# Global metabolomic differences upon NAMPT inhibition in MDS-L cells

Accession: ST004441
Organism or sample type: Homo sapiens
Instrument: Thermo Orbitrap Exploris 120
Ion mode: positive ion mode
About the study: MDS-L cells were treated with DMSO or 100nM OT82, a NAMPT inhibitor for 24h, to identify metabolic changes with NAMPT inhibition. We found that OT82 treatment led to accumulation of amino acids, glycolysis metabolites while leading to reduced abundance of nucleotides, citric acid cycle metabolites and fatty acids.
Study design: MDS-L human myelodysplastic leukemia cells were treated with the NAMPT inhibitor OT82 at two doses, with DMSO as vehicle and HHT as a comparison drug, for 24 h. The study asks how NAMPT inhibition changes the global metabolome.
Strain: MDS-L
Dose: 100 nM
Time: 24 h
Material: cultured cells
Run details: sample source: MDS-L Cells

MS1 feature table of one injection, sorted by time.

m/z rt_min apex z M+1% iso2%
131.022 1.98 3.9e4 - - -
199.130 1.99 4.4e5 - - -
400.764 1.99 2.9e5 - - -
705.583 1.99 2.8e5 - - -
494.324 1.99 9.3e4 - - -
351.178 1.99 7.5e4 - - -
187.126 1.99 6.3e4 - - -
177.148 1.99 6.0e4 - - -
689.560 1.99 5.6e4 - - -
358.223 1.99 4.4e4 - - -
706.539 1.99 3.5e5 - - -
200.237 1.99 1.4e5 - - -
701.560 1.99 9.3e4 - - -
304.285 1.99 9.2e4 - - -
108.023 1.99 9.1e4 - - -
408.258 1.99 5.2e4 - - -
353.194 1.99 4.7e4 - - -
735.574 2.00 3.1e5 - - -
315.178 2.00 1.1e5 - - -
392.288 2.00 7.1e4 - - -
258.279 2.00 6.5e4 - - -
255.159 2.00 6.2e4 - - -
256.264 2.00 6.0e4 - - -
363.178 2.00 5.8e4 - - -
69.994 2.00 4.0e4 - - -
379.209 2.00 3.4e4 - - -
244.264 2.00 2.9e5 1 17 -
413.266 2.00 2.1e5 - - -
502.293 2.00 1.0e5 - - -
309.167 2.00 8.3e4 - - -
731.542 2.00 7.6e4 - - -
188.979 2.00 6.1e4 - - -
379.251 2.00 5.9e4 - - -
131.930 2.00 4.1e4 - - -
311.184 2.00 4.0e4 - - -
421.220 2.00 3.4e4 - - -
706.596 2.01 1.0e5 - - -
397.325 2.01 9.5e4 - - -
453.189 2.01 9.2e4 - - -
716.560 2.01 8.9e4 - - -
277.141 2.01 7.9e4 - - -
721.594 2.01 5.9e4 - - -
690.544 2.01 5.8e4 - - -
676.547 2.01 4.8e4 - - -
267.193 2.01 4.7e4 - - -
221.994 2.01 3.9e4 - - -
431.206 2.01 2.9e4 - - -
186.131 2.01 2.7e5 - - -
213.142 2.01 1.7e5 - - -
274.084 2.01 9.2e4 - - -
329.270 2.01 6.7e4 - - -
227.201 2.01 6.5e4 - - -
437.178 2.01 6.3e4 - - -
320.066 2.01 5.5e4 - - -
239.164 2.01 5.3e4 - - -
346.259 2.01 4.5e4 - - -
319.152 2.01 4.5e4 - - -
279.039 2.02 4.5e5 1 9 -
406.748 2.02 1.2e5 2 47 -
785.589 2.02 1.2e5 - - -
257.057 2.02 1.1e5 - - -
184.073 2.02 7.9e4 - - -
321.167 2.02 7.7e4 - - -
718.539 2.02 7.5e4 - - -
191.104 2.02 6.9e4 - - -
133.101 2.02 5.8e4 - - -
420.258 2.02 4.2e4 - - -
381.188 2.02 2.7e5 1 22 -
400.266 2.02 2.7e5 - - -
151.112 2.02 1.9e5 - - -
344.289 2.02 1.8e5 - - -
169.122 2.02 1.4e5 - - -
213.110 2.02 1.4e5 - - -
707.542 2.02 1.3e5 - - -
747.574 2.02 9.2e4 - - -
369.225 2.02 8.9e4 - - -
767.578 2.02 8.2e4 - - -
197.115 2.02 8.1e4 - - -
753.562 2.02 6.4e4 - - -
415.763 2.02 5.1e4 - - -
393.189 2.02 4.8e4 - - -
393.329 2.02 4.6e4 - - -
399.199 2.02 4.4e4 - - -
381.243 2.02 4.1e4 - - -
293.172 2.02 8.3e4 - - -
193.120 2.02 6.0e4 - - -
442.338 2.02 5.5e4 - - -
447.293 2.02 4.4e4 - - -
404.264 2.02 3.4e4 - - -
236.162 2.03 3.2e5 - - -
227.164 2.03 2.7e5 - - -
214.180 2.03 2.2e5 - - -
446.239 2.03 1.8e5 - - -
258.206 2.03 1.6e5 - - -
209.154 2.03 1.3e5 - - -
786.602 2.03 1.3e5 - - -
351.214 2.03 1.1e5 - - -
258.170 2.03 9.6e4 - - -
335.219 2.03 7.6e4 - - -
370.295 2.03 6.2e4 - - -
383.259 2.03 5.7e4 - - -
794.569 2.03 5.7e4 - - -
157.122 2.03 5.3e4 - - -
286.201 2.03 4.8e4 - - -
341.196 2.03 4.5e4 - - -
469.205 2.03 4.3e4 - - -
435.235 2.03 3.5e4 - - -
451.194 2.03 3.8e5 1 19 -
759.573 2.03 3.3e5 - - -
761.589 2.03 2.4e5 - - -
746.606 2.03 1.9e5 - - -
183.988 2.03 1.5e5 - - -
438.298 2.03 1.4e5 - - -
125.096 2.03 9.3e4 - - -
736.577 2.03 8.7e4 - - -
792.591 2.03 7.2e4 - - -
376.233 2.03 6.4e4 - - -
335.183 2.03 5.6e4 - - -
339.178 2.03 5.0e4 - - -
773.589 2.03 4.1e4 - - -
360.238 2.03 3.8e4 - - -
277.216 2.03 3.7e4 - - -
415.194 2.03 3.3e4 - - -
213.600 2.04 1.8e5 2 23 -
277.128 2.04 1.5e5 - - -
720.591 2.04 1.3e5 - - -
744.555 2.04 9.1e4 1 55 -
751.547 2.04 6.4e4 - - -
398.766 2.04 6.0e4 - - -
78.999 2.04 4.4e4 - - -
377.193 2.04 4.1e4 - - -
480.345 2.04 3.6e4 - - -
728.560 2.04 3.0e4 - - -
393.225 2.04 3.0e4 - - -
263.125 2.04 3.2e5 1 14 -
313.237 2.04 2.9e5 1 21 -
318.300 2.04 1.3e5 - - -
235.130 2.04 1.2e5 - - -
322.186 2.04 1.1e5 - - -
240.232 2.04 9.2e4 - - -
375.212 2.04 8.5e4 - - -
195.138 2.04 8.4e4 - - -
337.235 2.04 6.8e4 - - -
349.199 2.04 5.6e4 - - -
391.209 2.04 4.8e4 - - -
702.563 2.04 4.4e4 - - -
729.591 2.04 4.2e4 - - -
333.167 2.04 3.7e4 - - -
230.175 2.04 3.6e4 - - -
425.251 2.04 3.3e4 - - -
258.279 2.05 3.4e5 1 24 -
746.571 2.05 1.8e5 - - -
327.142 2.05 1.7e5 - - -
405.285 2.05 1.5e5 - - -
772.586 2.05 6.8e4 - - -
787.605 2.05 6.6e4 - - -
350.217 2.05 6.5e4 - - -
347.219 2.05 6.3e4 - - -
439.231 2.05 4.7e4 - - -
355.278 2.05 4.3e4 - - -
678.507 2.05 4.0e4 - - -
341.262 2.05 3.8e4 - - -
708.545 2.05 3.7e4 - - -
225.149 2.05 3.0e4 - - -
784.586 2.05 2.0e5 - - -
393.740 2.05 1.9e5 2 48 -
90.008 2.05 1.8e5 - - -
730.539 2.05 1.6e5 - - -
766.575 2.05 1.6e5 - - -
704.524 2.05 1.5e5 1 41 -
431.756 2.05 6.6e4 - - -
355.211 2.05 4.5e4 - - -
407.204 2.05 4.4e4 - - -
743.577 2.05 4.2e4 - - -
418.280 2.05 3.7e4 - - -
712.527 2.05 3.5e4 - - -
426.194 2.05 3.0e4 - - -
395.204 2.06 3.9e5 1 22 -
352.291 2.06 3.4e5 - - -
228.269 2.06 2.6e5 1 18 -
747.610 2.06 1.0e5 - - -
341.157 2.06 7.5e4 - - -
199.169 2.06 5.7e4 - - -
744.591 2.06 4.3e4 - - -
419.250 2.06 4.2e4 - - -
770.568 2.06 4.2e4 - - -
311.222 2.06 3.7e4 - - -
247.178 2.06 8.8e4 - - -
257.172 2.06 8.4e4 - - -
149.023 2.06 4.9e4 - - -
393.298 2.06 4.7e4 - - -
196.017 2.06 3.9e4 - - -
835.605 2.06 3.7e4 - - -
300.290 2.07 1.5e5 - - -
211.133 2.07 1.3e5 - - -
465.210 2.07 1.0e5 - - -
385.183 2.07 1.0e5 - - -
282.279 2.07 5.3e4 - - -
225.196 2.07 5.0e4 - - -
302.196 2.07 3.5e4 - - -
